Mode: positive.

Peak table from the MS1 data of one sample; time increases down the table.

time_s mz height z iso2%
1039 215.129 1.7e1 - -
1039 637.628 3.2e1 - -
1039 355.293 2.8e1 - -
1039 534.506 2.4e1 - -
1039 518.467 1.5e1 - -
1039 452.416 1.3e1 - -
1039 493.469 1.3e1 - -
1040 707.634 1.2e1 - -
1040 527.443 1.0e1 - -
1040 399.318 3.1e1 - -
1040 704.678 2.8e1 - -
1040 742.703 2.0e1 - -
1040 549.527 1.6e1 - -
1040 751.695 1.2e1 - -
1041 521.472 2.3e1 - -
1041 663.476 1.6e1 - -
1041 229.149 1.5e1 - -
1041 694.681 3.3e1 - -
1041 536.515 3.1e1 - -
1041 631.595 3.1e1 - -
1041 601.549 2.8e1 - -
1041 575.520 2.5e1 - -
1041 665.631 2.1e1 - -
1042 589.548 3.4e1 - -
1042 661.646 3.3e1 - -
1042 710.676 3.0e1 - -
1042 588.545 3.7e1 - -
1042 619.605 3.3e1 - -
1042 574.542 3.1e1 - -
1042 226.955 2.6e1 - -
1042 522.497 2.6e1 - -
1042 575.413 2.2e1 - -
1042 496.491 1.7e1 - -
1042 611.528 1.7e1 - -
1042 717.731 9.0e0 - -
1043 587.514 2.3e1 - -
1043 552.542 3.6e1 - -
1043 562.526 3.1e1 - -
1043 690.681 3.0e1 - -
1043 560.514 2.6e1 - -
1043 750.541 2.2e1 - -
1043 393.300 1.7e1 - -
1043 621.464 1.4e1 - -
1044 645.607 3.4e1 - -
1044 661.635 3.3e1 - -
1044 630.611 2.7e1 - -
1044 669.608 2.4e1 - -
1044 732.726 2.4e1 - -
1044 651.648 3.0e1 - -
1044 682.652 2.7e1 - -
1044 629.580 2.4e1 - -
1044 547.487 2.1e1 - -
1044 758.723 1.4e1 - -
1045 700.642 2.3e1 - -
1045 488.380 1.1e1 - -
1045 273.171 3.4e1 - -
1045 591.567 2.9e1 - -
1045 642.587 2.2e1 - -
1045 625.560 2.0e1 - -
1045 738.711 1.9e1 - -
1045 482.473 1.5e1 - -
1045 507.470 1.2e1 - -
1045 503.433 9.1e0 - -
1046 616.568 3.4e1 - -
1046 666.677 3.4e1 - -
1046 670.623 3.2e1 - -
1046 579.558 3.1e1 - -
1046 561.530 1.7e1 - -
1046 102.091 1.7e1 - -
1046 516.453 1.1e1 - -
1046 326.892 1.1e1 - -
1046 773.718 1.0e1 - -
1046 588.555 2.8e1 - -
1046 705.698 2.2e1 - -
1046 708.502 1.3e1 - -
1046 517.436 1.1e1 - -
1047 701.684 1.9e1 - -
1047 613.541 1.4e1 - -
1047 709.628 1.2e1 - -
1047 511.505 1.2e1 - -
1047 658.612 3.7e1 - -
1047 567.562 3.3e1 - -
1047 547.497 2.5e1 - -
1047 512.510 1.9e1 - -
1047 530.481 1.7e1 - -
1047 712.662 1.7e1 - -
1047 573.533 1.5e1 - -
1047 667.582 1.5e1 - -
1048 688.661 3.3e1 - -
1048 675.642 2.6e1 - -
1048 643.585 2.6e1 - -
1048 170.100 1.3e1 - -
1048 635.620 3.4e1 - -
1048 683.642 2.6e1 - -
1048 533.479 1.7e1 - -
1048 149.021 9.1e0 - -
1048 475.402 8.0e0 - -
1049 540.552 3.1e1 - -
1049 619.598 3.1e1 - -
1049 628.580 2.5e1 - -
1049 527.415 1.0e1 - -
1049 466.427 9.1e0 - -
1049 697.659 2.0e1 - -
1049 711.679 1.4e1 - -
1050 617.570 3.6e1 - -
1050 647.627 3.4e1 - -
1050 642.599 2.6e1 - -
1050 217.107 2.2e1 - -
1050 573.508 2.1e1 - -
1050 535.495 2.1e1 - -
1050 517.447 1.1e1 - -
1050 601.542 3.3e1 - -
1050 605.586 3.2e1 - -
1050 645.609 3.1e1 - -
1050 593.583 3.0e1 - -
1050 637.659 2.9e1 - -
1050 704.701 2.7e1 - -
1050 687.625 2.2e1 - -
1050 559.493 1.7e1 - -
1051 536.520 3.4e1 - -
1051 587.532 2.7e1 - -
1051 699.635 2.2e1 - -
1051 511.496 1.6e1 - -
1051 745.633 1.5e1 - -
1051 773.747 1.5e1 - -
1051 742.691 1.5e1 - -
1051 105.955 1.1e1 - -
1051 562.537 3.3e1 - -
1051 563.525 3.3e1 - -
1051 722.671 2.6e1 - -
1051 173.084 1.1e1 - -
1052 524.518 2.9e1 - -
1052 696.668 2.3e1 - -
1052 750.727 1.9e1 - -
1052 671.622 2.7e1 - -
1052 547.511 2.0e1 - -
1052 740.711 1.4e1 - -
1052 497.489 1.3e1 - -
1052 111.026 7.1e0 - -
1053 554.565 3.5e1 - -
1053 602.557 3.3e1 - -
1053 708.683 2.6e1 - -
1053 149.932 1.1e1 - -
1053 615.555 2.5e1 - -
1053 558.506 1.7e1 - -
1053 532.482 1.5e1 - -
1054 643.579 2.5e1 - -
1054 112.087 1.6e1 - -
1054 787.745 7.9e0 - -
1054 555.563 1.3e1 - -
1055 573.511 2.3e1 - -
1055 520.498 2.0e1 - -
1055 170.096 8.1e0 - -
1055 128.143 3.1e1 - -
1055 625.663 1.5e1 - -
1056 145.984 3.0e1 - -
1056 603.557 2.8e1 - -
1056 586.530 2.1e1 - -
1056 612.550 1.6e1 - -
1056 542.568 1.4e1 - -
1056 771.666 8.1e0 - -
1056 145.989 2.8e1 - -
1056 546.490 2.5e1 - -
1056 217.106 2.2e1 - -
1056 673.655 2.2e1 - -
1056 714.667 2.0e1 - -
1057 637.835 1.3e1 - -
1057 802.776 3.2e1 - -
1057 498.908 3.1e1 - -
1057 614.553 2.7e1 - -
1057 670.626 2.5e1 - -
1057 945.825 1.3e1 - -
1058 685.631 2.2e1 - -
1058 537.918 2.0e1 - -
1058 545.484 1.7e1 - -
1058 647.616 3.5e1 - -
1058 537.506 2.0e1 - -
1058 547.497 1.9e1 - -
1059 665.640 3.2e1 - -
1059 579.571 3.2e1 - -
1059 702.877 2.8e1 - -
1059 733.680 1.9e1 - -
1059 732.708 3.1e1 - -
1059 629.586 2.9e1 - -
1059 617.575 2.9e1 - -
1059 575.536 2.8e1 - -
1059 401.952 2.5e1 - -
1059 508.488 1.5e1 - -
1059 509.485 1.2e1 - -
1060 552.554 3.7e1 - -
1060 469.934 3.3e1 - -
1060 712.655 2.5e1 - -
1060 748.722 2.4e1 - -
1060 744.709 2.1e1 - -
1060 572.524 1.9e1 - -
1060 938.770 1.5e1 - -
1060 538.531 3.4e1 - -
1060 626.589 3.4e1 - -
1060 681.633 2.6e1 - -
1060 738.715 2.3e1 - -
